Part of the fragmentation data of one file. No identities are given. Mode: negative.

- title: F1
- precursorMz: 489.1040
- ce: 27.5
(63.023;15)
(65.002;9)
(83.013;13)
(107.013;30)
(151.003;61)
(169.013;12)
(257.045;19)
(284.033;44)
(285.040;77)
(489.104;100)

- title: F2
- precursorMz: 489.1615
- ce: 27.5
(59.013;22)
(71.013;16)
(134.036;48)
(160.016;83)
(175.039;100)
(191.071;19)
(193.050;83)
(235.061;71)
(295.082;17)
(489.162;94)

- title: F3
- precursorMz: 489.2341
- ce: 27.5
(59.013;100)
(60.016;1)
(71.013;1)
(93.034;1)
(119.049;5)
(165.018;5)
(285.077;8)
(286.081;1)

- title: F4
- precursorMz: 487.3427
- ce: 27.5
(59.012;3)
(92.049;1)
(147.032;14)
(148.039;20)
(198.056;1)
(228.102;2)
(236.072;8)
(308.166;10)
(326.176;20)
(487.343;100)

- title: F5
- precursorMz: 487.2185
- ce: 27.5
(59.013;100)
(71.012;10)
(73.028;9)
(101.023;11)
(119.049;60)
(133.028;6)
(161.024;21)
(163.039;41)
(205.123;5)
(323.077;19)

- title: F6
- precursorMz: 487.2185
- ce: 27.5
(59.013;100)
(71.013;14)
(73.028;12)
(83.013;4)
(89.023;5)
(101.023;14)
(113.023;5)
(119.049;7)
(161.024;11)
(205.122;9)

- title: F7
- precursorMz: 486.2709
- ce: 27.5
(59.013;6)
(71.013;4)
(73.028;1)
(85.028;2)
(89.023;1)
(101.023;2)
(113.023;1)
(130.086;100)
(131.090;3)
(486.271;82)

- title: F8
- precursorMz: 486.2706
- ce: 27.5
(59.013;7)
(71.013;3)
(73.028;1)
(85.028;2)
(101.023;2)
(113.023;1)
(130.086;100)
(131.090;3)
(486.271;62)

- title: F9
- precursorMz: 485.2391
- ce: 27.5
(57.033;2)
(59.013;5)
(67.018;2)
(85.028;1)
(87.008;8)
(111.008;100)
(112.011;3)
(173.008;7)
(311.222;2)
(485.243;1)

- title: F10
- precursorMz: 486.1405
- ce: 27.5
(59.013;4)
(132.021;14)
(148.039;53)
(160.016;71)
(161.020;4)
(175.039;100)
(176.042;6)
(324.088;67)
(325.091;6)
(486.142;5)

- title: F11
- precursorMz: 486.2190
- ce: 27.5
(59.012;2)
(61.987;100)
(71.012;1)
(426.230;2)

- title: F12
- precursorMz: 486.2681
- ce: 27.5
(88.039;57)
(147.080;2)
(163.112;3)
(187.112;2)
(279.139;1)
(280.146;1)
(309.223;2)
(337.217;100)
(338.220;12)
(486.268;11)

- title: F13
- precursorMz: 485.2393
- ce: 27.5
(57.033;2)
(59.012;1)
(67.018;2)
(87.008;7)
(111.008;100)
(112.011;3)
(173.008;6)

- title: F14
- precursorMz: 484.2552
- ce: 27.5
(59.013;9)
(71.013;5)
(85.028;2)
(89.023;2)
(101.023;3)
(130.086;100)
(131.090;3)
(152.995;3)
(304.192;6)
(484.255;76)

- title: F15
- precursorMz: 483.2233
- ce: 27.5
(57.033;2)
(59.013;1)
(67.018;2)
(87.007;5)
(111.008;100)
(112.011;2)
(173.008;7)

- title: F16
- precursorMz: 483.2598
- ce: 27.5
(59.013;100)
(60.016;1)
(111.008;19)
(173.009;1)

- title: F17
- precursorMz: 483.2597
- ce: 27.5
(57.033;1)
(59.013;100)
(60.016;1)
(87.007;4)
(111.008;45)
(112.011;1)
(173.009;4)

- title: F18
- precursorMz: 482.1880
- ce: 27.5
(59.013;19)
(61.987;100)
(71.013;7)
(73.028;11)
(83.013;3)
(96.959;5)
(101.023;10)
(113.023;4)
(161.045;3)
(396.143;3)

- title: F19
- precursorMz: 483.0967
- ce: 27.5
(79.956;2)
(96.959;100)
(108.021;2)
(152.010;3)
(193.050;2)
(328.095;2)
(343.119;4)
(388.115;2)
(403.139;6)
(483.094;13)

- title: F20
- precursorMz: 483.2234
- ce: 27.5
(57.033;2)
(59.012;29)
(67.018;2)
(69.952;1)
(87.007;6)
(111.008;100)
(112.011;2)
(173.008;7)
(309.207;1)

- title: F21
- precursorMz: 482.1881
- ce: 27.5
(59.013;44)
(61.987;100)
(71.013;54)
(73.028;18)
(78.958;17)
(85.028;30)
(101.023;28)
(113.023;46)
(152.011;18)
(152.995;15)

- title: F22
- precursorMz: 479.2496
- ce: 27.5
(59.012;100)
(78.958;1)
(87.044;9)

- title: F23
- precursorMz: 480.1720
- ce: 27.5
(59.013;29)
(61.987;100)
(71.013;11)
(73.028;10)
(83.012;4)
(101.023;11)
(108.021;7)
(113.023;4)
(152.010;11)
(373.187;4)

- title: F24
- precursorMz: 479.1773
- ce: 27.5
(59.013;100)
(61.987;15)
(71.013;53)
(72.992;28)
(89.023;50)
(101.023;40)
(113.023;24)
(119.034;22)
(299.112;15)
(479.177;47)

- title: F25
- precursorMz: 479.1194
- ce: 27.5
(59.012;9)
(61.987;3)
(71.013;3)
(93.033;62)
(101.023;2)
(137.023;100)
(138.027;4)
(197.045;3)
(341.088;4)
(419.226;3)

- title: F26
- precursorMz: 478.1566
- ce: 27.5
(59.013;24)
(61.987;100)
(71.012;8)
(73.028;9)
(78.958;5)
(101.023;5)
(139.039;8)
(167.107;13)
(171.101;6)
(311.222;4)

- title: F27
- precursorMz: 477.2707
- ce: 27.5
(59.012;100)
(71.013;26)
(85.028;10)
(89.023;18)
(101.023;25)
(113.023;13)
(119.034;7)
(161.045;20)
(273.114;6)
(417.249;32)

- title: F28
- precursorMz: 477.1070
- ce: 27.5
(59.012;13)
(71.012;2)
(99.925;11)
(115.920;25)
(116.927;100)
(117.927;5)
(373.095;2)
(391.106;3)
(433.118;5)
(477.107;10)

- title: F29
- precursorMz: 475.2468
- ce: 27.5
(59.012;27)
(71.012;10)
(73.052;9)
(78.958;43)
(88.119;9)
(197.020;9)
(270.115;9)
(279.233;100)
(320.256;11)

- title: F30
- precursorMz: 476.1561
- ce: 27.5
(122.036;2)
(133.028;3)
(135.044;50)
(152.071;24)
(153.018;2)
(161.023;22)
(178.050;8)
(314.103;100)
(315.107;9)
(476.156;7)

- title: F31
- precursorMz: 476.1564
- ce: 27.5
(122.037;2)
(133.029;3)
(135.044;44)
(152.071;23)
(161.024;21)
(178.050;7)
(180.066;2)
(314.103;100)
(315.107;9)
(476.156;6)

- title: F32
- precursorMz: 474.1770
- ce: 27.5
(59.012;8)
(135.044;11)
(148.052;37)
(176.035;4)
(178.050;24)
(190.050;10)
(297.101;11)
(312.124;100)
(313.127;11)
(474.175;5)

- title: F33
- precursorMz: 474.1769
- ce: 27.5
(59.012;4)
(119.049;5)
(132.057;3)
(135.044;11)
(148.052;34)
(178.050;22)
(190.050;8)
(297.101;11)
(312.124;100)
(313.128;10)

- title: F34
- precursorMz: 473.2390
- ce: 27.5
(59.012;100)
(71.012;1)
(73.028;1)
(101.023;1)
(114.055;1)

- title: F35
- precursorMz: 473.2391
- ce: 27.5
(59.012;100)
(60.016;1)
(71.013;2)
(96.959;3)
(101.023;1)
(387.132;2)
(429.146;1)

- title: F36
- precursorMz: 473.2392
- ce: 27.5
(59.013;100)
(71.013;4)
(73.028;2)
(85.028;1)
(89.023;2)
(96.959;5)
(101.023;4)
(113.023;2)
(387.133;1)
(473.240;2)

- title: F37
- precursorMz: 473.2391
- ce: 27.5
(59.012;100)
(60.016;1)
(71.013;3)
(73.028;2)
(101.023;2)
(113.023;1)

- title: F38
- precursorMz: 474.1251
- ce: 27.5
(57.033;1)
(59.012;5)
(61.987;100)
(125.023;10)
(135.045;1)
(148.052;23)
(149.056;1)
(163.076;29)
(164.079;2)
(271.062;3)

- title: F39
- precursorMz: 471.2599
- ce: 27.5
(59.013;59)
(71.013;43)
(89.023;57)
(101.023;14)
(113.023;16)
(119.034;11)
(165.128;18)
(179.055;15)
(247.207;17)
(291.197;100)

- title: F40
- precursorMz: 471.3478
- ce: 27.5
(71.067;1)
(471.348;100)

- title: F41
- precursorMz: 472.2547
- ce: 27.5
(59.013;9)
(71.012;4)
(73.028;1)
(85.028;2)
(89.023;2)
(101.023;3)
(113.023;1)
(116.071;100)
(117.074;2)
(472.255;78)

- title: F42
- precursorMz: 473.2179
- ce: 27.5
(59.013;100)
(60.016;1)

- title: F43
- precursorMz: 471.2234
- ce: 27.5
(59.012;100)
(60.016;1)
(71.013;1)
(73.028;1)
(101.023;2)
(113.023;1)

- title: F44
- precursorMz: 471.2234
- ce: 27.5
(59.013;100)
(71.012;4)
(73.028;3)
(83.049;2)
(96.959;2)
(101.023;5)
(113.024;1)
(127.051;2)
(128.035;2)
(145.061;2)

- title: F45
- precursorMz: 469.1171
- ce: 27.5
(59.013;6)
(61.987;2)
(79.956;45)
(95.951;13)
(96.959;100)
(110.974;6)
(141.957;2)
(323.162;3)
(454.093;3)
(469.117;82)

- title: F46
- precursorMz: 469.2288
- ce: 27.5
(59.013;67)
(71.012;36)
(73.028;16)
(85.028;21)
(89.023;20)
(101.023;38)
(113.023;14)
(277.165;36)
(409.208;100)
(410.213;15)

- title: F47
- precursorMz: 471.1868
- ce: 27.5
(59.012;100)
(71.012;44)
(73.028;36)
(83.049;17)
(101.023;31)
(117.034;18)
(127.050;24)
(145.028;71)
(148.039;28)
(161.023;45)

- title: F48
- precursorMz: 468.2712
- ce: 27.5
(81.033;6)
(83.049;35)
(109.040;8)
(127.050;43)
(127.112;12)
(128.034;15)
(145.061;53)
(169.122;7)
(229.119;6)
(468.271;100)

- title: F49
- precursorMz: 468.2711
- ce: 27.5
(83.049;11)
(115.075;10)
(127.050;38)
(128.034;10)
(145.061;55)
(156.102;14)
(158.118;10)
(223.145;7)
(241.156;7)
(468.271;100)

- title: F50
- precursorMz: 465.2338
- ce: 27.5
(59.013;100)
(61.987;6)
(71.013;8)
(89.023;13)
(96.959;3)
(101.023;5)
(113.023;4)
(119.034;5)
(179.056;4)
(405.211;3)

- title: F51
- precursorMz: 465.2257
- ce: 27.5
(78.958;55)
(96.968;6)
(150.979;2)
(152.995;100)
(153.998;1)
(171.006;4)
(465.226;15)

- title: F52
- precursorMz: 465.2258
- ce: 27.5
(59.012;1)
(71.013;1)
(78.958;59)
(96.968;6)
(113.023;1)
(150.979;2)
(152.995;100)
(153.998;2)
(171.006;5)
(465.225;17)

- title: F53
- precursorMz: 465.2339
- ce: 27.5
(59.012;100)
(71.013;17)
(73.028;3)
(83.013;4)
(85.028;10)
(101.023;7)
(113.023;9)
(291.181;7)
(405.213;19)
(423.224;3)

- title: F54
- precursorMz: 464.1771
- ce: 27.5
(59.013;96)
(61.987;100)
(71.012;9)
(78.958;44)
(96.959;8)
(101.023;5)
(143.910;4)
(152.995;25)
(177.976;4)
(355.967;4)

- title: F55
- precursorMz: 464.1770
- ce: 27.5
(59.012;6)
(61.987;100)
(71.013;1)
(89.023;1)
(101.023;1)

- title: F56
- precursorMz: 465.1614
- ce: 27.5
(59.013;40)
(61.987;9)
(71.012;13)
(89.023;8)
(96.959;9)
(155.107;68)
(171.102;16)
(199.097;26)
(217.108;70)
(259.119;100)

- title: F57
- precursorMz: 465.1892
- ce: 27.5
(59.012;14)
(61.987;2)
(78.958;100)
(96.968;10)
(150.979;2)
(152.995;87)
(171.006;4)
(267.197;2)
(447.178;2)
(465.190;21)

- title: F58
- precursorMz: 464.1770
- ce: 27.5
(59.013;14)
(61.987;100)
(71.013;4)
(73.028;2)
(78.958;3)
(89.023;1)
(101.023;3)
(113.023;1)
(152.995;3)
(161.045;1)

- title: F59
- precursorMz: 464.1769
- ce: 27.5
(59.013;24)
(61.987;100)
(70.897;2)
(71.013;3)
(78.958;4)
(96.959;1)
(101.023;2)
(152.995;2)
(315.183;1)

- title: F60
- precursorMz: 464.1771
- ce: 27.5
(59.013;19)
(61.987;100)
(71.013;2)
(73.028;1)
(78.958;1)
(152.995;1)
(315.183;2)

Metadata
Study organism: Portulaca oleracea
Instrument: Q Exactive
Project: Reference metabolome of Portulaca oleracea, several tissues, redundant spectra removed
